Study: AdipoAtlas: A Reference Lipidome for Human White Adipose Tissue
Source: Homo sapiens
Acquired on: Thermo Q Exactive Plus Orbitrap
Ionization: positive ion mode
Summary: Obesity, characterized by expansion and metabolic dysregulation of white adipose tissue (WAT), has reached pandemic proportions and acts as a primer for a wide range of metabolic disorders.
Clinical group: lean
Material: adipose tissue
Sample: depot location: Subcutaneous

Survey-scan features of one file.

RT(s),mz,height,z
708,410.399,7.6e5,-
708,203.143,5.1e5,-
709,284.209,8.7e5,-
709,141.000,4.0e6,-
709,103.956,1.5e6,-
709,159.011,1.2e6,-
709,214.084,1.1e6,-
709,121.966,7.2e5,-
709,313.329,5.9e5,-
710,877.793,4.4e6,1
710,466.366,4.0e6,1
710,518.379,5.6e5,1
713,714.499,1.1e6,-
714,214.084,9.1e5,-
715,715.001,8.5e5,2
716,223.096,7.8e5,-
717,145.985,6.3e5,-
719,692.486,8.0e5,-
719,102.092,3.5e6,-
720,100.076,6.0e6,-
720,177.055,1.5e6,-
720,146.980,4.9e6,-
721,692.988,6.4e5,-
721,934.640,4.1e6,1
721,939.595,3.1e6,1
721,955.569,3.0e6,1
721,670.473,5.7e5,-
722,103.956,1.5e6,-
722,100.076,5.8e6,-
722,141.000,3.7e6,-
722,118.065,2.4e6,-
723,957.575,5.8e5,1
724,141.000,3.8e6,-
724,215.089,1.2e6,-
725,670.975,5.3e5,-
725,427.357,6.3e5,-
726,149.023,1.7e6,-
727,146.980,4.5e6,-
727,367.318,1.4e6,1
727,159.011,1.2e6,-
728,103.956,1.4e6,-
729,216.096,9.4e5,1
730,159.011,1.5e6,-
730,339.334,7.3e5,-
732,419.315,1.6e6,-
732,338.323,1.3e6,-
732,114.092,1.4e6,-
732,338.319,9.5e5,-
732,472.436,5.5e5,-
732,494.418,5.0e5,-
733,128.107,5.2e5,-
733,141.000,3.4e6,-
733,338.357,1.9e6,-
733,214.094,9.1e5,-
734,214.095,1.2e6,-
735,383.399,4.4e6,1
735,376.297,2.7e6,-
735,215.089,1.5e6,-
735,303.304,9.8e5,1
735,338.544,9.3e5,-
735,160.023,6.5e5,-
735,355.368,1.9e6,-
735,339.334,1.6e6,-
735,337.511,1.2e6,1
735,339.172,1.1e6,1
735,338.141,8.5e5,1
735,196.170,6.2e5,-
735,135.117,5.2e5,-
736,199.189,1.8e6,-
736,551.424,6.9e5,-
736,668.461,6.6e5,-
736,656.509,6.0e5,-
736,318.228,5.5e5,-
736,282.279,5.2e5,-
736,422.294,8.7e5,-
736,228.069,6.9e5,-
736,377.300,6.2e5,-
736,420.319,6.1e5,-
736,109.101,6.0e5,-
736,339.360,5.7e5,-
736,557.392,5.3e5,-
736,240.232,5.1e5,-
737,223.096,9.0e5,-
737,356.371,7.5e5,-
737,648.460,5.9e5,-
737,480.405,5.1e5,-
738,338.333,5.8e6,-
738,102.092,2.9e6,-
738,667.793,8.8e5,3
738,303.304,8.7e5,-
738,226.216,5.1e5,-
739,338.353,5.0e6,-
739,146.980,4.4e6,-
739,447.383,9.6e5,-
739,118.065,2.1e6,-
739,338.546,7.8e5,-
739,338.363,7.8e5,-
740,653.786,5.6e5,-
740,649.660,5.1e5,1
740,339.361,5.1e5,-
742,424.350,9.1e5,-
742,223.096,8.7e5,-
742,617.442,7.1e5,2
742,653.117,7.0e5,3
743,141.000,3.2e6,-
744,423.347,3.2e6,-
745,103.956,1.4e6,-
745,164.013,9.9e5,-
745,312.326,5.5e6,-
745,638.442,8.6e5,1
746,146.980,4.9e6,-
746,216.923,7.9e5,-
746,470.420,9.6e5,1
747,313.329,1.2e6,1
747,283.206,1.0e6,1
747,492.402,1.0e6,1
747,214.085,1.0e6,-
747,638.777,8.5e5,3
747,141.000,3.7e6,-
748,214.084,1.1e6,-
748,583.408,7.2e5,1
749,566.407,1.6e6,1
750,485.360,5.8e5,1
750,565.404,3.8e6,-
750,595.429,8.4e5,2
750,623.767,8.1e5,3
750,445.367,5.3e5,1
751,464.408,7.8e5,-
752,118.065,2.1e6,-
753,159.030,7.8e5,-
754,442.425,1.0e6,1
754,424.334,6.7e5,1
754,609.091,9.0e5,-
754,632.773,5.5e5,-
756,609.760,5.2e5,-
756,103.956,1.3e6,-
756,214.084,1.2e6,-
756,609.426,9.7e5,-
757,102.092,3.3e6,-
757,141.000,3.7e6,-
758,573.416,7.9e5,2
758,493.350,5.7e5,1
759,125.986,1.1e6,-
759,997.580,8.9e5,1
759,488.395,7.5e5,1
759,141.000,3.3e6,-
759,165.091,5.6e5,-
760,976.650,1.9e6,1
760,587.386,1.4e6,1
760,981.606,8.7e5,1
761,594.751,7.7e5,1
761,463.378,7.3e5,1
762,141.000,3.6e6,-
762,580.075,5.5e5,-
762,594.416,8.0e5,1
763,103.956,1.4e6,-
763,214.095,1.0e6,-
766,214.084,1.2e6,-
766,125.986,1.0e6,-
766,579.741,5.6e5,-
767,551.403,8.9e5,2
767,159.011,1.3e6,-
768,214.096,7.7e5,-
768,860.594,5.9e5,2
770,177.055,1.6e6,-
770,141.000,3.7e6,-
771,214.085,1.1e6,-
771,184.073,1.3e6,-
772,838.580,8.1e5,2
773,669.494,5.9e6,-
773,737.481,1.2e6,1
773,685.468,6.0e5,-
773,146.980,4.5e6,-
774,806.562,4.7e6,1
774,670.497,2.2e6,1
774,844.518,5.4e5,1
775,649.519,1.6e6,-
775,184.073,1.4e6,-
775,141.000,3.6e6,-
775,817.069,9.6e5,1
777,816.567,9.8e5,1
777,529.390,6.2e5,1
777,366.373,7.9e5,-
778,149.023,1.6e6,-
778,419.352,1.3e6,1
779,141.000,3.6e6,-
779,159.011,1.2e6,-
779,214.095,1.2e6,1
779,223.096,8.0e5,-
779,146.980,4.4e6,-
780,795.056,7.9e5,-
781,794.554,8.7e5,-
783,100.076,5.6e6,-
783,141.000,3.7e6,-
784,214.084,1.2e6,-
784,159.011,1.3e6,-
786,146.980,4.6e6,-
786,103.956,1.4e6,-
786,141.000,3.7e6,-
786,159.011,1.4e6,-
